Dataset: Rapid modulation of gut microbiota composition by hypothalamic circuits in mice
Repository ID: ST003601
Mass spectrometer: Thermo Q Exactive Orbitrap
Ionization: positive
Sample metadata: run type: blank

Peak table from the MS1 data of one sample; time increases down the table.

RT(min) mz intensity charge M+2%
8.81 433.2832 6.8e4 - -
8.81 138.0663 6.5e4 - -
8.81 280.0469 6.3e4 - -
8.81 355.1316 6.1e4 - -
8.81 154.0973 5.5e4 - -
8.81 174.1124 4.8e4 - -
8.81 169.0971 4.5e4 - -
8.81 174.9567 4.5e4 - -
8.81 168.0689 4.4e4 - -
8.81 318.9841 3.8e4 - -
8.81 301.2047 3.5e4 - -
8.81 652.4099 3.3e4 - -
8.81 110.5195 3.1e4 - -
8.81 126.1025 3.0e4 - -
8.81 65.0262 2.1e4 - -
8.86 83.0746 3.3e4 - -
8.86 209.1382 2.7e4 - -
8.86 155.1180 2.1e4 - -
8.91 308.9553 8.1e4 - -
8.91 90.0549 8.0e4 - -
8.91 179.0404 7.8e4 - -
8.91 310.9522 5.3e4 - -
8.91 349.0413 4.0e4 - -
8.91 190.1073 3.4e4 - -
8.97 80.9479 2.4e5 - -
8.97 186.9299 1.6e5 - -
8.97 121.9744 1.3e5 - -
8.97 196.9096 1.1e5 - -
8.97 198.9065 1.1e5 - -
8.97 227.9561 9.2e4 - -
8.97 286.9733 3.9e4 - -
8.97 251.9099 3.6e4 - -
8.97 207.8594 2.5e4 - -
9.02 184.9330 2.5e5 - -
9.02 225.9594 1.5e5 - -
9.02 106.0862 1.3e5 - -
9.08 186.9810 9.9e4 - -
9.08 171.1127 2.1e4 - -
9.13 91.0947 1.3e5 - -
9.13 132.5312 2.3e4 - -
9.13 70.0652 2.1e4 - -
9.19 251.0177 3.8e5 - -
9.19 66.0340 2.7e5 - -
9.19 178.0539 2.5e5 - -
9.19 217.1108 2.2e5 - -
9.19 255.9965 2.2e5 - -
9.19 172.0668 1.7e5 - -
9.19 112.0505 1.7e5 - -
9.19 103.9551 1.7e5 - -
9.19 277.9786 1.4e5 - -
9.19 200.0358 1.3e5 - -
9.19 154.0719 1.0e5 - -
9.19 110.0600 7.9e4 - -
9.19 243.9724 3.0e4 - -
9.24 74.0601 3.3e5 - -
9.24 127.0726 2.7e5 - -
9.24 143.0815 2.3e5 - -
9.24 247.9642 2.2e5 - -
9.24 156.0188 2.1e5 - -
9.24 286.9944 2.0e5 - -
9.24 267.9497 2.0e5 - -
9.24 114.0662 1.6e5 - -
9.24 128.0818 1.5e5 - -
9.24 115.0866 1.5e5 - -
9.24 141.0658 1.3e5 - -
9.24 82.0526 8.5e4 - -
9.24 140.0818 8.2e4 - -
9.24 288.9911 7.0e4 - -
9.24 89.5066 4.6e4 - -
9.24 138.0552 4.4e4 - -
9.24 283.9236 4.2e4 - -
9.24 308.9763 3.8e4 - -
9.24 134.0712 3.1e4 - -
9.24 91.0405 2.9e4 - -
9.24 170.1286 2.4e4 - -
9.24 158.1175 2.4e4 - -
9.24 132.0556 2.2e4 - -
9.24 157.0608 2.0e4 - -
9.24 609.3874 2.0e4 - -
9.24 148.0603 1.7e4 - -
9.30 162.1124 7.3e4 - -
9.30 322.9710 4.9e4 - -
9.30 249.9648 4.1e4 - -
9.30 325.9084 3.2e4 - -
9.30 386.9189 2.8e4 - -
9.30 128.0705 2.8e4 - -
9.30 127.0614 2.4e4 - -
9.30 349.1828 2.3e4 - -
9.30 393.2088 2.3e4 - -
9.30 140.1070 2.0e4 - -
9.35 103.9552 2.4e5 - -
9.35 188.1313 2.3e5 - -
9.35 123.0968 1.8e5 - -
9.35 82.9449 7.2e4 - -
9.35 115.0754 2.4e4 - -
9.35 437.2353 2.2e4 - -
9.35 200.9963 2.2e4 - -
9.35 565.3619 2.1e4 - -
9.40 184.0968 3.1e5 - -
9.40 105.9534 1.0e5 - -
9.40 96.9218 1.0e5 - -
9.40 81.0641 6.6e4 - -
9.40 181.0145 6.5e4 - -
9.40 270.0414 6.1e4 - -
9.40 196.9097 5.7e4 - -
9.40 217.9792 3.5e4 - -
9.40 153.0660 3.3e4 - -
9.40 320.8839 2.3e4 - -
9.40 199.9883 2.0e4 - -
9.46 107.9668 4.0e5 - -
9.46 142.1226 2.6e5 1 -
9.46 123.9407 1.8e5 - -
9.46 215.9794 1.6e5 - -
9.46 138.9953 1.6e5 - -
9.46 139.9879 1.3e5 - -
9.46 232.9117 1.2e5 - -
9.46 318.8864 9.9e4 - -
9.46 227.9562 8.9e4 - -
9.46 308.8574 6.3e4 - -
9.46 240.9436 5.9e4 - -
9.46 198.9067 5.5e4 - -
9.46 165.9254 5.2e4 - -
9.46 205.8624 4.9e4 - -
9.46 328.9151 4.5e4 - -
9.46 189.8883 4.2e4 - -
9.46 131.9293 3.9e4 - -
9.46 207.8595 3.1e4 - -
9.46 196.9545 2.9e4 - -
9.46 247.8469 2.8e4 - -
9.46 191.8852 2.6e4 - -
9.46 305.1566 2.3e4 - -
9.46 123.0996 2.1e4 - -
9.46 238.0990 2.1e4 - -
9.46 313.9281 2.0e4 - -
9.46 103.0503 1.9e4 - -
9.46 144.9351 1.7e4 - -
9.51 146.0924 3.3e5 - -
9.51 111.0665 3.0e4 - -
9.51 174.9568 2.4e4 - -
9.51 203.9712 2.1e4 - -
9.51 225.0149 1.9e4 - -
9.56 116.0930 3.0e5 - -
9.56 88.0506 1.5e5 - -
9.56 81.0425 1.4e5 - -
9.56 118.0662 9.8e4 - -
9.56 80.0369 6.7e4 - -
9.56 226.0742 2.6e4 - -
9.62 76.0879 3.1e5 - -
9.62 116.0819 2.7e5 - -
9.62 202.0773 2.6e5 - -
9.62 277.0043 2.3e5 - -
9.62 136.0618 2.2e5 - -
9.62 224.0246 1.6e5 - -
9.62 146.0818 1.1e5 - -
9.62 122.0997 5.8e4 - -
9.62 144.0768 4.9e4 - -
9.62 100.0869 4.5e4 - -
9.62 142.0976 4.4e4 - -
9.62 155.0926 3.5e4 - -
9.62 149.0709 3.3e4 - -
9.62 183.9850 3.1e4 - -
9.62 140.0537 3.0e4 - -
9.62 287.0096 2.9e4 - -
9.62 169.0605 2.4e4 - -
9.62 481.8168 2.3e4 - -
9.62 196.0040 1.7e4 - -
9.67 257.0190 2.1e5 - -
9.67 287.0328 1.2e5 - -
9.67 117.1022 9.8e4 - -
9.67 124.0899 9.1e4 - -
9.67 165.1267 8.9e4 - -
9.67 148.0967 7.9e4 - -
9.67 96.0574 7.4e4 - -
9.67 124.1123 7.1e4 - -
9.67 267.0515 6.9e4 - -
9.67 124.0871 6.6e4 - -
9.67 141.1024 6.4e4 - -
9.67 134.1175 5.7e4 - -
9.67 141.1191 5.3e4 - -
9.67 97.0635 5.0e4 - -
9.67 136.0766 4.6e4 - -
9.67 127.0502 3.5e4 - -
9.67 135.0791 3.2e4 - -
9.67 142.0499 3.1e4 - -
9.67 112.0180 2.5e4 - -
9.67 97.9684 2.2e4 - -
9.67 65.0262 2.1e4 - -
9.67 169.9773 2.1e4 - -
9.67 80.0450 1.9e4 - -
9.72 121.0396 1.1e5 - -
9.72 213.9956 4.0e4 - -
9.72 170.9610 3.3e4 - -
9.72 190.9573 3.1e4 - -
9.72 182.1540 2.6e4 - -
9.72 201.9909 2.4e4 - -
9.78 197.0008 3.9e5 - -
9.78 224.0115 3.0e5 - -
9.78 173.0784 2.1e5 - -
9.78 199.9754 1.7e5 - -
9.78 181.9882 1.6e5 - -
